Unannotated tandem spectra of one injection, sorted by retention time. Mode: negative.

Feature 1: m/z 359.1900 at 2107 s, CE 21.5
**+++ > 30 %** 69.9212,233.1657
**++ 5–30 %** 112.9842,143.0222,295.1822,335.9259,340.2899

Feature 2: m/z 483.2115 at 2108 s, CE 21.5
**+++ > 30 %** 112.9842,115.9195,158.9745
**++ 5–30 %** 67.0150,91.0207,100.9323,212.9089,222.1291,310.9018,405.3989,467.3902

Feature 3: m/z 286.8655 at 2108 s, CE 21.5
**+++ > 30 %** 254.8753
**++ 5–30 %** 71.0510,71.0544,112.9843,160.8884

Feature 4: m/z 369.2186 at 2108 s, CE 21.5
**+++ > 30 %** 232.9862,233.1661,295.1815
**++ 5–30 %** 94.8895,112.9846
**+ ≤ 5 %** 105.1081

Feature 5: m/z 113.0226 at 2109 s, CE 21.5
**+++ > 30 %** 68.9942

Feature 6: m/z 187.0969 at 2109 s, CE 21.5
**+++ > 30 %** 125.0959,187.0969
**++ 5–30 %** 99.9242,142.8968,143.8979,158.8920,159.8928
**+ ≤ 5 %** 59.0122,115.9192,116.9270,126.0989,143.0701

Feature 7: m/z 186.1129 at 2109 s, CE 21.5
**+++ > 30 %** 125.0959,186.1129
**++ 5–30 %** 71.0329,142.8970,158.8923
**+ ≤ 5 %** 96.0710,98.9361,99.9242,112.9841

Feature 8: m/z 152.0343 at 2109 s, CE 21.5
**+++ > 30 %** 152.0342
**+ ≤ 5 %** 72.9892,84.8757,108.0441,122.0355

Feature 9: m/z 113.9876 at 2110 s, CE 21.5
**+++ > 30 %** 68.9942,69.9976
**++ 5–30 %** 59.0487,113.9876

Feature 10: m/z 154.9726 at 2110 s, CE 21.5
**+++ > 30 %** 112.9843
**++ 5–30 %** 58.9900,60.9856,68.9942

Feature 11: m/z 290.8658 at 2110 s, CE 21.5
**+++ > 30 %** 258.8757
**++ 5–30 %** 164.8883

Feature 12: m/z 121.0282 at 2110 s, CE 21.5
**+++ > 30 %** 121.0282
**++ 5–30 %** 70.0347
**+ ≤ 5 %** 70.0305

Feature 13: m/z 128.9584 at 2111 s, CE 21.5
**+++ > 30 %** 85.0279
**++ 5–30 %** 52.0267,93.0684

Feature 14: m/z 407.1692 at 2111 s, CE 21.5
**+++ > 30 %** 112.9842
**++ 5–30 %** 68.9942

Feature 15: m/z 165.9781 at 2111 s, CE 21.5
**+++ > 30 %** 165.9781
**+ ≤ 5 %** 119.9112

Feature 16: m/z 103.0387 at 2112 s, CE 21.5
**+++ > 30 %** 57.0331
**++ 5–30 %** 59.0123,59.0487,103.0386

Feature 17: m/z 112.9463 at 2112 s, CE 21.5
**+++ > 30 %** 68.9942

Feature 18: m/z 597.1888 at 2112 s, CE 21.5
**+++ > 30 %** 115.9193,158.9744
**++ 5–30 %** 70.9377,100.9322,112.9843

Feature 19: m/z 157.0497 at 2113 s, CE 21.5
**+++ > 30 %** 89.0230,98.9377,113.0594,113.9249
**++ 5–30 %** 61.0480,99.9244,111.0076,113.0961,114.9327,157.0498
**+ ≤ 5 %** 129.1665

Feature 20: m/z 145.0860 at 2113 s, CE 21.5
**+++ > 30 %** 100.9322,115.9193
**++ 5–30 %** 83.0486,99.0801,99.9245,101.0594,116.9194,145.0857

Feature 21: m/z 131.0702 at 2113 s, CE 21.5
**+++ > 30 %** 69.0427,87.0437,131.0703
**++ 5–30 %** 85.0645,113.9251
**+ ≤ 5 %** 59.0745,113.0230

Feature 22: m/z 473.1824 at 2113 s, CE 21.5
**+++ > 30 %** 112.9842
**++ 5–30 %** 68.9942,71.0509,71.0544

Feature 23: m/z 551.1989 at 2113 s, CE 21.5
**+++ > 30 %** 112.9842
**++ 5–30 %** 68.9942

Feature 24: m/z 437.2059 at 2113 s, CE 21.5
**+++ > 30 %** 112.9842
**++ 5–30 %** 68.9942

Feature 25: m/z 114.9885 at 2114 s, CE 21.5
**+++ > 30 %** 68.9942,99.9244
**++ 5–30 %** 71.0123,97.9301,114.9885
**+ ≤ 5 %** 71.0488

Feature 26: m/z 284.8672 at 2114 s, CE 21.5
**+++ > 30 %** 252.8771
**++ 5–30 %** 112.9842,158.8897

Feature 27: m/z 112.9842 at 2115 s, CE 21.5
**+++ > 30 %** 68.9942
**++ 5–30 %** 112.9843

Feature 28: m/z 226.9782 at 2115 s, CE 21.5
**+++ > 30 %** 112.9842
**++ 5–30 %** 68.9942

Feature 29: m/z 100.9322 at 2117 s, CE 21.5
**+++ > 30 %** 100.9322
**+ ≤ 5 %** 57.0331,67.9634

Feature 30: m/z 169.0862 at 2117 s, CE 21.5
**+++ > 30 %** 70.0038,125.0959,169.0860
**++ 5–30 %** 69.9997,71.0487,97.0644,125.0595
**+ ≤ 5 %** 134.8933,141.0914

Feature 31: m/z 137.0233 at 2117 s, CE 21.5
**+++ > 30 %** 93.0331,137.0235
**++ 5–30 %** 93.0441,108.0204

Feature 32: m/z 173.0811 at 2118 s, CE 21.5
**+++ > 30 %** 111.0802,173.0811
**++ 5–30 %** 59.0123,78.9530,112.9843,127.1113,129.0545,129.0911,155.8862
**+ ≤ 5 %** 57.0332,76.9574,115.9188,116.9271,127.0751,133.1678,156.8939

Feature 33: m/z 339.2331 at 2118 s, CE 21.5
**+++ > 30 %** 339.2330
**+ ≤ 5 %** 163.1115

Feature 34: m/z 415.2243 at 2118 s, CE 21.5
**+++ > 30 %** 70.0274,212.9105,213.9122
**++ 5–30 %** 70.0233,112.9843,141.0300,232.9188,242.9140,397.4215

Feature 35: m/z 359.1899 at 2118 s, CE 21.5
**+++ > 30 %** 112.9844,233.1655,295.1802,359.1871
**++ 5–30 %** 60.9570,152.1033,168.1782

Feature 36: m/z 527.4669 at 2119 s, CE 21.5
**+++ > 30 %** 527.4670
**++ 5–30 %** 71.0511,212.9099,241.9140
**+ ≤ 5 %** 54.9515,69.9540,71.0460,71.0547,88.9008,112.9843,115.9193,116.9271,120.9330,192.9999,197.9234,199.8506,215.9344,271.7976,281.8551,383.7962,435.4196

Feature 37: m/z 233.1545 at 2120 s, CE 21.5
**+++ > 30 %** 138.9988,200.9395,201.9403,233.1553
**++ 5–30 %** 112.9842,157.8844,158.8839,158.8926,159.8930,188.9418,200.8653
**+ ≤ 5 %** 83.0486,137.0031,144.9514,158.9302,201.8649,215.1541

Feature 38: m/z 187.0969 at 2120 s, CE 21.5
**+++ > 30 %** 125.0959,158.8921,159.8928,187.0969
**++ 5–30 %** 142.8971,143.8977
**+ ≤ 5 %** 59.0124,99.9242,100.9324,115.9193,116.9274,142.9432,143.0705,169.0854

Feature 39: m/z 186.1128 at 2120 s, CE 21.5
**+++ > 30 %** 125.0959,186.1127
**++ 5–30 %** 142.8970,158.8921
**+ ≤ 5 %** 66.9109,97.9298,98.9496,99.9246,112.9839,142.0950

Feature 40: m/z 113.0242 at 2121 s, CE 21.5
**+++ > 30 %** 68.9942

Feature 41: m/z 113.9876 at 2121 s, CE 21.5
**+++ > 30 %** 68.9943,69.9976
**++ 5–30 %** 113.9877
**+ ≤ 5 %** 59.0487

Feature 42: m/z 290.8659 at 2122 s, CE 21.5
**+++ > 30 %** 258.8758
**++ 5–30 %** 164.8884

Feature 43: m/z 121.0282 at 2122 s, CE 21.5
**+++ > 30 %** 121.0282
**++ 5–30 %** 70.9759
**+ ≤ 5 %** 94.0282,95.8986

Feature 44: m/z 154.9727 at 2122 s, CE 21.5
**+++ > 30 %** 112.9843
**++ 5–30 %** 58.9900,60.9856,68.9942

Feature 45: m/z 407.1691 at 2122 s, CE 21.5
**+++ > 30 %** 112.9843
**++ 5–30 %** 68.9942

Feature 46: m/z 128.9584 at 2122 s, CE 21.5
**+++ > 30 %** 85.0281
**++ 5–30 %** 61.9869,63.0806,99.9241,101.0231,123.9264

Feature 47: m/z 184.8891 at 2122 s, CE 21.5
**+++ > 30 %** 140.8988,141.0909,156.8938
**++ 5–30 %** 184.8890

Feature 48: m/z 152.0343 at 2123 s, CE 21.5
**+++ > 30 %** 152.0342
**++ 5–30 %** 71.0499,71.0536,122.0361
**+ ≤ 5 %** 57.9467,59.9619,71.0439,96.8563,108.0443,109.0286

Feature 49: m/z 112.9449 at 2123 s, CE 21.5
**+++ > 30 %** 68.9943

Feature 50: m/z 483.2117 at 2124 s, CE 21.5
**+++ > 30 %** 112.9841,115.9190,158.9745
**++ 5–30 %** 53.8934,100.9324,105.9198,194.0737,198.1921,212.9108,358.8123,426.1081,427.7285

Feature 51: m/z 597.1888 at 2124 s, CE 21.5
**+++ > 30 %** 115.9194,158.9744
**++ 5–30 %** 100.9322,112.9845

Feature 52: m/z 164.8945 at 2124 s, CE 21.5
**+++ > 30 %** 164.8954
**++ 5–30 %** 121.0283,149.0089
**+ ≤ 5 %** 54.9176,79.8847,119.9964,121.0646,145.9627

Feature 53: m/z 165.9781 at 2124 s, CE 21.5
**+++ > 30 %** 165.9781
**++ 5–30 %** 71.0506,71.0541
**+ ≤ 5 %** 71.0450,71.0575,122.0596

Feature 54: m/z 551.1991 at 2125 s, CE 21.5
**+++ > 30 %** 112.9842
**++ 5–30 %** 68.9943

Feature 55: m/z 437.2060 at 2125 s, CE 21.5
**+++ > 30 %** 112.9843
**++ 5–30 %** 68.9943
**+ ≤ 5 %** 69.2881

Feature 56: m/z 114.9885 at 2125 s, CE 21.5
**+++ > 30 %** 68.9943,99.9243
**++ 5–30 %** 114.9883
**+ ≤ 5 %** 59.0486,71.0121

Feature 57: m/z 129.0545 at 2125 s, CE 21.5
**+++ > 30 %** 61.9868,85.0281,101.0231,129.0551
**++ 5–30 %** 58.0814,73.9348

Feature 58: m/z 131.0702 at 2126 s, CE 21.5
**+++ > 30 %** 87.0435,113.9249,131.0701
**++ 5–30 %** 85.0644,99.9246

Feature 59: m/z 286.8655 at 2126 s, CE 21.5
**+++ > 30 %** 254.8755
**++ 5–30 %** 112.9842,160.8878
**+ ≤ 5 %** 279.1373,286.8658

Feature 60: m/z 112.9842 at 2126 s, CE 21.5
**+++ > 30 %** 68.9943
**++ 5–30 %** 112.9843

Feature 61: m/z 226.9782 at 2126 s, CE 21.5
**+++ > 30 %** 112.9843
**++ 5–30 %** 68.9942

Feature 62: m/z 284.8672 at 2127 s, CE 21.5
**+++ > 30 %** 252.8773
**++ 5–30 %** 112.9841,158.8895

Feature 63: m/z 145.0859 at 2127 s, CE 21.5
**+++ > 30 %** 100.9323,115.9194
**++ 5–30 %** 83.0487,99.0802,101.0594,116.9194,145.0860
**+ ≤ 5 %** 99.9240

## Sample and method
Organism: Solanum lycopersicum
Acquired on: Thermo Q Exactive Plus Orbitrap
Study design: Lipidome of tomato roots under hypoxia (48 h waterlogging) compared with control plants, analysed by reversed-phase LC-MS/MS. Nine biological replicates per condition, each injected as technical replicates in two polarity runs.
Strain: Moneymaker
Material: roots
Extract: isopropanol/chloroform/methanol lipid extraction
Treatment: control (no waterlogging)
Method: C30 reversed phase, negative mode
Data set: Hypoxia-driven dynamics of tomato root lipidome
